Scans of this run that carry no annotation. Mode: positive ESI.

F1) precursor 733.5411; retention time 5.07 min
Peak m/z & I \\
733.535 & 999 \\
383.330 & 629 \\
697.515 & 251 \\
369.350 & 135 \\
675.546 & 67 \\
715.527 & 46 \\
184.072 & 42 \\
397.317 & 38 \\
698.495 & 36 \\
716.567 & 34 \\
673.425 & 29 \\
365.326 & 28 \\
370.352 & 26 \\
384.332 & 22 \\
347.186 & 21 \\
716.534 & 19 \\
715.545 & 19 \\

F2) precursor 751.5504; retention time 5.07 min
Peak m/z & I \\
751.546 & 999 \\
383.332 & 603 \\
369.348 & 236 \\
734.541 & 124 \\
384.333 & 105 \\
733.539 & 103 \\
715.528 & 97 \\
367.335 & 58 \\
733.576 & 56 \\
716.534 & 48 \\
385.341 & 45 \\
365.196 & 34 \\
370.359 & 33 \\
733.512 & 32 \\
383.209 & 25 \\
734.447 & 23 \\
698.514 & 23 \\
697.507 & 23 \\
715.564 & 21 \\
691.496 & 20 \\
184.076 & 19 \\

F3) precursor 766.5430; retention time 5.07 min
Peak m/z & I \\
766.553 & 999 \\
383.330 & 612 \\
749.536 & 217 \\
731.533 & 175 \\
367.335 & 114 \\
369.350 & 101 \\
748.513 & 61 \\
748.546 & 61 \\
413.265 & 56 \\
331.192 & 39 \\
384.334 & 38 \\
349.203 & 36 \\
706.429 & 34 \\
713.512 & 30 \\
748.579 & 28 \\
615.495 & 25 \\
577.438 & 24 \\
713.533 & 23 \\
730.516 & 23 \\
385.334 & 22 \\
749.413 & 22 \\
449.292 & 21 \\

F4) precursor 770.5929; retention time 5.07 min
Peak m/z & I \\
367.335 & 999 \\
735.551 & 899 \\
383.332 & 852 \\
369.352 & 806 \\
753.557 & 537 \\
717.536 & 451 \\
385.337 & 218 \\
384.334 & 207 \\
699.527 & 174 \\
367.209 & 125 \\
349.197 & 109 \\
184.070 & 107 \\
752.570 & 86 \\
753.507 & 83 \\
317.213 & 77 \\
331.189 & 70 \\
370.357 & 67 \\
368.344 & 60 \\
577.446 & 45 \\
365.190 & 38 \\
752.536 & 38 \\
401.341 & 30 \\

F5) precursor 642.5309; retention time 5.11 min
Peak m/z & I \\
642.525 & 999 \\
507.400 & 812 \\
589.482 & 812 \\
369.351 & 635 \\
467.372 & 581 \\
607.486 & 404 \\
313.274 & 403 \\
227.126 & 193 \\
411.347 & 179 \\
351.253 & 172 \\
269.171 & 62 \\
579.445 & 60 \\
367.332 & 58 \\
561.488 & 55 \\
277.212 & 48 \\
483.370 & 46 \\
625.413 & 40 \\
161.133 & 37 \\
524.425 & 36 \\
294.213 & 34 \\
370.364 & 34 \\
485.387 & 33 \\

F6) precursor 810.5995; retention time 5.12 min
Peak m/z & I \\
810.592 & 999 \\
792.587 & 535 \\
184.073 & 161 \\
369.352 & 17 \\

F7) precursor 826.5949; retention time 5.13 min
Peak m/z & I \\
808.582 & 999 \\
826.590 & 584 \\
184.073 & 174 \\

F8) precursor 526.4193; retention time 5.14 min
Peak m/z & I \\
327.201 & 999 \\
184.073 & 241 \\
509.392 & 240 \\
133.086 & 222 \\
509.453 & 200 \\
102.130 & 170 \\
491.360 & 157 \\
367.334 & 136 \\
473.430 & 116 \\
265.162 & 115 \\
89.058 & 109 \\
229.202 & 81 \\
509.364 & 80 \\
509.501 & 80 \\
389.375 & 35 \\

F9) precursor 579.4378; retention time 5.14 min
Peak m/z & I \\
579.429 & 999 \\
369.358 & 290 \\
562.393 & 229 \\
368.340 & 148 \\
369.343 & 118 \\
561.450 & 103 \\
383.329 & 95 \\
367.334 & 92 \\
519.415 & 88 \\
386.346 & 76 \\
538.394 & 67 \\
193.073 & 54 \\
189.166 & 40 \\
149.134 & 24 \\
534.451 & 22 \\
385.350 & 19 \\
285.246 & 16 \\
184.072 & 13 \\

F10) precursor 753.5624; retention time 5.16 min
Peak m/z & I \\
735.555 & 999 \\
369.349 & 444 \\
383.328 & 222 \\
367.213 & 151 \\
184.074 & 122 \\
700.522 & 100 \\
384.335 & 98 \\
370.356 & 85 \\
718.537 & 69 \\
717.542 & 57 \\
368.341 & 53 \\
736.532 & 51 \\
349.197 & 48 \\
147.119 & 47 \\
385.337 & 45 \\
161.133 & 43 \\
385.216 & 41 \\
365.336 & 40 \\

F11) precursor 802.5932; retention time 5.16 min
Peak m/z & I \\
784.583 & 999 \\
802.591 & 487 \\
184.074 & 202 \\

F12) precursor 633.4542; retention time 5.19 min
Peak m/z & I \\
383.333 & 999 \\
633.454 & 510 \\
615.498 & 150 \\
369.357 & 60 \\
367.338 & 34 \\
370.354 & 31 \\

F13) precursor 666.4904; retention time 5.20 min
Peak m/z & I \\
666.487 & 999 \\
631.491 & 689 \\
369.353 & 185 \\
608.463 & 171 \\
339.288 & 152 \\
293.212 & 151 \\
367.248 & 104 \\
313.273 & 83 \\
613.489 & 74 \\
649.495 & 74 \\
648.465 & 69 \\
621.305 & 39 \\
649.323 & 34 \\
367.339 & 30 \\
375.260 & 28 \\
531.403 & 22 \\
383.329 & 22 \\

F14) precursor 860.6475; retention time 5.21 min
Peak m/z & I \\
784.582 & 999 \\
802.593 & 899 \\
184.073 & 238 \\
600.506 & 119 \\
842.586 & 82 \\
599.496 & 43 \\
801.474 & 38 \\
801.576 & 31 \\

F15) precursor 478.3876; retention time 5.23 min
Peak m/z & I \\
88.113 & 999 \\
478.386 & 544 \\
461.330 & 164 \\
461.414 & 52 \\
383.298 & 48 \\
364.322 & 47 \\
355.330 & 35 \\

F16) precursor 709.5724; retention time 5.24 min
Peak m/z & I \\
709.564 & 999 \\
674.494 & 84 \\
707.315 & 72 \\
184.072 & 66 \\
370.355 & 62 \\
383.338 & 60 \\
656.483 & 52 \\
369.345 & 45 \\
341.105 & 44 \\
59.062 & 41 \\
651.479 & 39 \\
707.219 & 36 \\
691.516 & 36 \\
526.498 & 31 \\
88.115 & 27 \\
340.303 & 25 \\
341.127 & 19 \\
674.463 & 18 \\
371.220 & 13 \\
59.067 & 12 \\
707.183 & 9 \\
692.536 & 9 \\

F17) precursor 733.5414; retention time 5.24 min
Peak m/z & I \\
733.536 & 999 \\
383.330 & 503 \\
369.352 & 272 \\
697.514 & 135 \\
715.519 & 122 \\
675.542 & 41 \\
365.199 & 40 \\
615.454 & 35 \\
716.488 & 28 \\
370.347 & 27 \\
673.447 & 23 \\
715.472 & 21 \\
243.209 & 19 \\
673.506 & 18 \\
697.542 & 18 \\
347.175 & 18 \\
381.325 & 17 \\
593.426 & 17 \\
333.205 & 16 \\

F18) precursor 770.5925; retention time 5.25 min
Peak m/z & I \\
735.551 & 999 \\
369.350 & 932 \\
367.337 & 772 \\
753.561 & 607 \\
717.543 & 565 \\
383.328 & 339 \\
367.208 & 137 \\
349.201 & 136 \\
385.337 & 115 \\
384.332 & 96 \\
752.568 & 87 \\
368.188 & 66 \\
331.187 & 48 \\
370.352 & 45 \\
369.236 & 45 \\
313.180 & 40 \\
213.143 & 32 \\
368.333 & 30 \\

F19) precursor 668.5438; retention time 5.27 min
Peak m/z & I \\
668.542 & 999 \\
533.419 & 757 \\
615.497 & 635 \\
493.387 & 576 \\
633.509 & 447 \\
339.290 & 324 \\
351.253 & 130 \\
369.347 & 103 \\
517.433 & 69 \\
227.128 & 67 \\
650.479 & 51 \\
229.148 & 44 \\
247.241 & 41 \\
437.362 & 40 \\
515.426 & 38 \\
509.388 & 37 \\
269.177 & 37 \\
550.440 & 32 \\
610.483 & 32 \\
277.215 & 31 \\
595.317 & 27 \\
367.335 & 26 \\

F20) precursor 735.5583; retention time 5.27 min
Peak m/z & I \\
735.553 & 999 \\
369.349 & 454 \\
383.331 & 126 \\
367.209 & 113 \\
717.545 & 64 \\
385.339 & 41 \\
161.129 & 35 \\
699.531 & 34 \\
349.203 & 34 \\
384.333 & 33 \\
717.566 & 31 \\
213.146 & 30 \\
184.075 & 19 \\
203.180 & 18 \\
135.117 & 15 \\
718.520 & 14 \\
717.511 & 14 \\

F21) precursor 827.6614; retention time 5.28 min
Peak m/z & I \\
809.585 & 999 \\
184.074 & 182 \\
185.076 & 32 \\

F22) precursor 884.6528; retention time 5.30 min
Peak m/z & I \\
808.583 & 999 \\
826.591 & 622 \\
184.073 & 121 \\

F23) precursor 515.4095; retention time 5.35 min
Peak m/z & I \\
369.356 & 999 \\
515.405 & 385 \\
59.063 & 49 \\

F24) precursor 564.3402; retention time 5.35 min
Peak m/z & I \\
564.344 & 999 \\
219.175 & 738 \\
346.177 & 491 \\
260.164 & 335 \\
547.406 & 196 \\
195.063 & 103 \\
529.425 & 81 \\
385.339 & 71 \\
367.354 & 70 \\
529.387 & 56 \\
203.138 & 52 \\
196.063 & 38 \\
413.349 & 37 \\
373.201 & 35 \\
546.537 & 28 \\
135.116 & 28 \\
413.335 & 25 \\
367.337 & 23 \\
159.076 & 23 \\

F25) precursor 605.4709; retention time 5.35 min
Peak m/z & I \\
605.476 & 999 \\
369.353 & 207 \\
587.473 & 165 \\
370.360 & 151 \\
293.213 & 109 \\
564.412 & 80 \\
603.551 & 47 \\
383.322 & 28 \\
368.333 & 28 \\
311.258 & 25 \\
161.143 & 24 \\
587.459 & 23 \\
369.378 & 22 \\
392.311 & 19 \\
161.130 & 18 \\
71.088 & 12 \\
368.349 & 9 \\
237.137 & 7 \\

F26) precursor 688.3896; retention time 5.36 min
Peak m/z & I \\
369.351 & 999 \\
219.173 & 364 \\
653.494 & 321 \\
632.343 & 312 \\
671.449 & 273 \\
632.314 & 165 \\
670.463 & 153 \\
179.101 & 153 \\
370.363 & 104 \\
285.102 & 86 \\
635.473 & 85 \\
628.355 & 85 \\
670.491 & 66 \\
367.249 & 49 \\
205.196 & 48 \\
590.512 & 41 \\
257.223 & 41 \\
184.074 & 34 \\
391.289 & 33 \\

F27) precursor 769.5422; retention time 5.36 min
Peak m/z & I \\
369.351 & 999 \\
370.354 & 947 \\
384.333 & 754 \\
383.330 & 645 \\
734.545 & 631 \\
752.552 & 608 \\
368.339 & 338 \\
367.337 & 232 \\
716.534 & 201 \\
590.482 & 183 \\
365.194 & 168 \\
698.517 & 168 \\
366.191 & 116 \\
478.317 & 94 \\
477.318 & 90 \\
752.407 & 78 \\
369.192 & 73 \\
608.489 & 70 \\
734.603 & 69 \\
385.342 & 66 \\
348.200 & 62 \\
347.185 & 58 \\

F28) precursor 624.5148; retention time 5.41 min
Peak m/z & I \\
589.480 & 999 \\
571.470 & 527 \\
311.259 & 138 \\
335.254 & 100 \\
564.410 & 64 \\
261.221 & 63 \\
606.487 & 37 \\
587.589 & 34 \\
313.269 & 33 \\
333.246 & 32 \\

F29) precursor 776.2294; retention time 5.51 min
Peak m/z & I \\
776.233 & 999 \\
371.102 & 361 \\
355.069 & 360 \\
445.119 & 195 \\
184.072 & 184 \\
429.089 & 179 \\
503.108 & 127 \\
741.194 & 120 \\
341.017 & 102 \\
281.051 & 102 \\
223.064 & 57 \\
297.082 & 50 \\
267.000 & 31 \\
415.038 & 31 \\
359.027 & 30 \\
519.135 & 29 \\
299.062 & 29 \\
389.115 & 27 \\
717.445 & 26 \\
285.008 & 15 \\
758.552 & 15 \\
207.030 & 15 \\

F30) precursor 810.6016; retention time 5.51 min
Peak m/z & I \\
810.595 & 999 \\
792.589 & 336 \\
184.073 & 132 \\
369.350 & 42 \\
775.578 & 20 \\
775.606 & 14 \\
631.502 & 14 \\
651.458 & 11 \\

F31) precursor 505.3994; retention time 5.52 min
Peak m/z & I \\
505.402 & 999 \\
59.063 & 415 \\
470.379 & 237 \\
392.292 & 68 \\
470.360 & 56 \\

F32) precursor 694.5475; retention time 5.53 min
Peak m/z & I \\
579.536 & 999 \\
659.525 & 420 \\
384.337 & 377 \\
369.348 & 369 \\
641.516 & 360 \\
479.363 & 343 \\
339.295 & 288 \\
559.418 & 202 \\
519.404 & 195 \\
677.513 & 167 \\
304.298 & 124 \\
385.335 & 112 \\
677.430 & 111 \\
677.535 & 111 \\
676.521 & 111 \\
634.440 & 108 \\
559.476 & 101 \\
491.359 & 95 \\
437.358 & 89 \\
377.264 & 83 \\
370.364 & 82 \\
369.364 & 82 \\

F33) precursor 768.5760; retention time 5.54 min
Peak m/z & I \\
768.574 & 999 \\
369.352 & 663 \\
383.331 & 462 \\
733.545 & 243 \\
367.336 & 225 \\
751.547 & 178 \\
365.195 & 80 \\
715.534 & 72 \\
347.184 & 39 \\
384.338 & 34 \\
383.209 & 32 \\
477.323 & 27 \\
184.072 & 23 \\
161.133 & 22 \\
607.480 & 22 \\
439.335 & 22 \\
697.529 & 21 \\
147.116 & 21 \\

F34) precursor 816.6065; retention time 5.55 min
Peak m/z & I \\
798.598 & 999 \\
184.073 & 234 \\
369.351 & 132 \\
219.175 & 84 \\
799.560 & 61 \\
781.549 & 48 \\
220.179 & 34 \\
367.334 & 33 \\
234.192 & 32 \\

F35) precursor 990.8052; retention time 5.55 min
Peak m/z & I \\
369.351 & 999 \\
429.372 & 365 \\
527.409 & 251 \\
937.680 & 242 \\
447.347 & 214 \\
544.432 & 198 \\
955.684 & 147 \\
559.454 & 98 \\
919.674 & 90 \\
589.488 & 84 \\
370.355 & 66 \\
901.645 & 58 \\
955.647 & 55 \\
605.473 & 51 \\
972.677 & 49 \\
972.716 & 44 \\
973.701 & 43 \\
367.330 & 42 \\
837.607 & 39 \\
973.831 & 37 \\
895.604 & 35 \\
385.342 & 35 \\

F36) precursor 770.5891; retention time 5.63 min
Peak m/z & I \\
770.583 & 999 \\
369.351 & 552 \\
367.336 & 468 \\
735.549 & 164 \\
753.557 & 149 \\
717.539 & 103 \\
349.199 & 80 \\
370.355 & 77 \\
367.213 & 71 \\
385.342 & 58 \\
371.357 & 57 \\
383.325 & 55 \\
384.338 & 55 \\
385.223 & 43 \\
368.340 & 29 \\
184.073 & 27 \\
147.120 & 26 \\
752.586 & 26 \\
752.546 & 26 \\
331.194 & 22 \\
257.221 & 19 \\
351.219 & 19 \\

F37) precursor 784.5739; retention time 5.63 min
Peak m/z & I \\
784.574 & 999 \\
369.351 & 342 \\
766.567 & 158 \\
367.335 & 124 \\
383.327 & 96 \\
184.073 & 85 \\
749.535 & 75 \\
767.545 & 58 \\
605.473 & 45 \\
219.174 & 43 \\
381.193 & 34 \\
385.342 & 23 \\
370.351 & 21 \\
399.203 & 21 \\
161.133 & 17 \\
482.355 & 16 \\
731.523 & 14 \\
384.333 & 14 \\
397.300 & 13 \\
243.210 & 12 \\
439.340 & 12 \\
293.210 & 12 \\

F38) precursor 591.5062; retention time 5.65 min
Peak m/z & I \\
383.332 & 999 \\
591.497 & 408 \\
573.487 & 360 \\
370.360 & 180 \\
313.278 & 170 \\
369.352 & 154 \\
335.257 & 125 \\
261.227 & 96 \\
223.110 & 53 \\
370.344 & 38 \\
371.373 & 35 \\
317.255 & 31 \\
384.342 & 30 \\

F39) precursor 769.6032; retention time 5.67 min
Peak m/z & I \\
370.354 & 999 \\
369.351 & 800 \\
734.539 & 484 \\
384.335 & 417 \\
368.340 & 315 \\
752.551 & 306 \\
383.332 & 277 \\
367.335 & 252 \\
184.072 & 123 \\
365.199 & 122 \\
716.525 & 100 \\
366.200 & 69 \\
751.567 & 59 \\
698.526 & 57 \\
383.204 & 52 \\
347.181 & 50 \\
752.502 & 50 \\
348.190 & 49 \\
636.481 & 42 \\
751.525 & 39 \\
147.114 & 37 \\
185.081 & 35 \\

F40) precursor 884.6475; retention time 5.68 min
Peak m/z & I \\
826.596 & 999 \\
808.584 & 961 \\
184.074 & 139 \\
866.636 & 33 \\

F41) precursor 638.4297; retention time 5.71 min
Peak m/z & I \\
638.435 & 999 \\
621.308 & 907 \\
509.184 & 206 \\
565.247 & 157 \\
88.113 & 151 \\
369.351 & 68 \\
603.501 & 56 \\
453.122 & 46 \\
335.177 & 45 \\

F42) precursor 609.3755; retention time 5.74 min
Peak m/z & I \\
384.335 & 999 \\
592.442 & 724 \\
383.332 & 479 \\
592.504 & 146 \\
59.063 & 99 \\
369.356 & 74 \\
574.496 & 61 \\
591.448 & 41 \\
336.265 & 41 \\
314.284 & 38 \\
313.275 & 37 \\
370.354 & 35 \\
574.471 & 32 \\
607.430 & 31 \\
225.157 & 30 \\

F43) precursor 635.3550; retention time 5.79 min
Peak m/z & I \\
635.362 & 999 \\
370.358 & 196 \\
369.349 & 158 \\
600.512 & 73 \\
600.460 & 52 \\
618.457 & 39 \\
617.479 & 35 \\
184.069 & 31 \\
281.152 & 28 \\
267.140 & 23 \\
267.083 & 19 \\
429.192 & 18 \\
618.510 & 18 \\
618.530 & 18 \\
249.126 & 15 \\
225.072 & 14 \\
617.461 & 12 \\
253.104 & 11 \\
249.067 & 11 \\
557.437 & 11 \\
121.100 & 10 \\
371.362 & 9 \\

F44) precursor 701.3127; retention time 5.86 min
Peak m/z & I \\
184.072 & 999 \\
383.332 & 837 \\
369.363 & 665 \\
666.538 & 315 \\
369.349 & 235 \\
367.322 & 234 \\
337.275 & 224 \\
666.511 & 210 \\
175.149 & 162 \\
367.340 & 156 \\
340.319 & 150 \\
413.326 & 83 \\
189.160 & 56 \\
179.177 & 55 \\

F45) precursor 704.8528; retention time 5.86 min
Peak m/z & I \\
184.074 & 999 \\
185.077 & 446 \\
686.568 & 134 \\
125.001 & 84 \\
702.315 & 73 \\
86.098 & 37 \\

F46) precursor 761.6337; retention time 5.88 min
Peak m/z & I \\
703.574 & 999 \\
184.074 & 228 \\

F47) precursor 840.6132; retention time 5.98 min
Peak m/z & I \\
840.607 & 999 \\
782.567 & 777 \\
822.598 & 493 \\
184.073 & 213 \\

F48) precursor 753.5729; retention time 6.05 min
Peak m/z & I \\
753.573 & 999 \\
384.334 & 246 \\
383.331 & 202 \\
368.338 & 183 \\
369.351 & 162 \\
367.334 & 135 \\
718.546 & 122 \\
736.557 & 110 \\
370.353 & 94 \\
700.539 & 85 \\
735.570 & 44 \\
184.074 & 24 \\
385.339 & 16 \\
349.199 & 14 \\
367.210 & 14 \\
694.498 & 14 \\
574.486 & 13 \\
717.545 & 11 \\
570.510 & 11 \\
194.153 & 11 \\
682.534 & 10 \\
385.221 & 9 \\

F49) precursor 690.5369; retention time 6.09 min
Peak m/z & I \\
690.539 & 999 \\
184.074 & 223 \\
369.352 & 161 \\
613.452 & 17 \\
655.492 & 16 \\
575.494 & 11 \\
370.353 & 9 \\
673.500 & 8 \\
595.449 & 7 \\
175.150 & 7 \\
688.350 & 7 \\

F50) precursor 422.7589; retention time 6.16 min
Peak m/z & I \\
367.194 & 999 \\
419.256 & 86 \\
163.013 & 56 \\
124.999 & 52 \\

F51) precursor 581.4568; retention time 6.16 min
Peak m/z & I \\
564.497 & 999 \\
519.478 & 612 \\
547.470 & 295 \\
463.419 & 113 \\
529.459 & 67 \\
581.460 & 59 \\
369.349 & 44 \\
517.809 & 42 \\
249.184 & 40 \\

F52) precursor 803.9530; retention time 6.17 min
Peak m/z & I \\
783.572 & 999 \\
782.568 & 876 \\
184.074 & 463 \\
784.575 & 207 \\
370.355 & 100 \\
369.353 & 70 \\
185.077 & 41 \\
621.483 & 41 \\

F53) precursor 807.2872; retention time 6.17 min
Peak m/z & I \\
184.073 & 999 \\
185.076 & 270 \\
804.973 & 103 \\
125.000 & 43 \\

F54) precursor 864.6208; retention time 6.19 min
Peak m/z & I \\
806.567 & 999 \\
864.622 & 350 \\
184.073 & 110 \\

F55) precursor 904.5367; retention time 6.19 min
Peak m/z & I \\
904.536 & 999 \\
627.526 & 103 \\
886.651 & 43 \\
844.490 & 31 \\
844.519 & 29 \\
478.323 & 27 \\
184.073 & 21 \\
785.442 & 20 \\
869.633 & 19 \\
648.288 & 18 \\
806.595 & 17 \\
623.498 & 17 \\
550.332 & 15 \\
887.562 & 15 \\
383.318 & 12 \\
306.019 & 11 \\
575.515 & 9 \\
887.652 & 9 \\
784.562 & 8 \\
745.548 & 8 \\
627.567 & 8 \\
369.349 & 7 \\

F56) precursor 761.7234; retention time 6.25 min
Peak m/z & I \\
184.073 & 999 \\
185.076 & 468 \\
186.078 & 353 \\
759.134 & 67 \\
187.080 & 50 \\
758.564 & 39 \\

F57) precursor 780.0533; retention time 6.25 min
Peak m/z & I \\
759.571 & 999 \\
758.568 & 759 \\
184.074 & 572 \\
760.574 & 420 \\
185.076 & 90 \\

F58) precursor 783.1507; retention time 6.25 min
Peak m/z & I \\
184.073 & 999 \\
185.076 & 146 \\
125.000 & 65 \\
781.052 & 49 \\
780.053 & 31 \\

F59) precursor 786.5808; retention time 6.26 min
Peak m/z & I \\
786.581 & 999 \\
369.351 & 152 \\
184.073 & 107 \\
185.076 & 44 \\
186.077 & 40 \\
751.548 & 13 \\
769.552 & 10 \\
187.080 & 9 \\
367.337 & 8 \\
365.194 & 8 \\
733.535 & 7 \\
383.207 & 6 \\
401.216 & 5 \\

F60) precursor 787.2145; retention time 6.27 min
Peak m/z & I \\
369.351 & 999 \\
184.073 & 874 \\
370.354 & 601 \\
782.570 & 454 \\
758.568 & 416 \\
185.076 & 282 \\
186.078 & 235 \\
752.560 & 102 \\
187.081 & 90 \\
367.339 & 80 \\
383.204 & 62 \\
770.550 & 60 \\
368.340 & 59 \\
124.998 & 48 \\
365.197 & 44 \\
751.548 & 43 \\
748.586 & 40 \\
401.208 & 37 \\
257.226 & 35 \\
161.132 & 34 \\
243.211 & 33 \\
265.104 & 31 \\

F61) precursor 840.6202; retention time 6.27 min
Peak m/z & I \\
782.567 & 999 \\
840.613 & 387 \\
184.073 & 138 \\
808.585 & 69 \\
822.624 & 35 \\

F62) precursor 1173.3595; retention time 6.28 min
Peak m/z & I \\
782.566 & 999 \\
1173.344 & 237 \\
758.569 & 172 \\
783.570 & 160 \\
780.549 & 112 \\
806.570 & 108 \\
804.549 & 78 \\
184.074 & 74 \\
759.569 & 62 \\
805.563 & 55 \\
830.570 & 50 \\
781.552 & 38 \\
784.583 & 35 \\

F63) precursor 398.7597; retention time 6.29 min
Peak m/z & I \\
319.195 & 999 \\
398.761 & 203 \\
337.207 & 178 \\
295.190 & 58 \\
163.020 & 57 \\
313.209 & 40 \\
86.097 & 34 \\

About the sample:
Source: Rattus norvegicus
Material: plasma
Treatment: ad libitum feeding
Feeding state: Fed
Method: reversed phase LC-QTOF
Genotype: low capacity runner
Time: 52 weeks of diet
Data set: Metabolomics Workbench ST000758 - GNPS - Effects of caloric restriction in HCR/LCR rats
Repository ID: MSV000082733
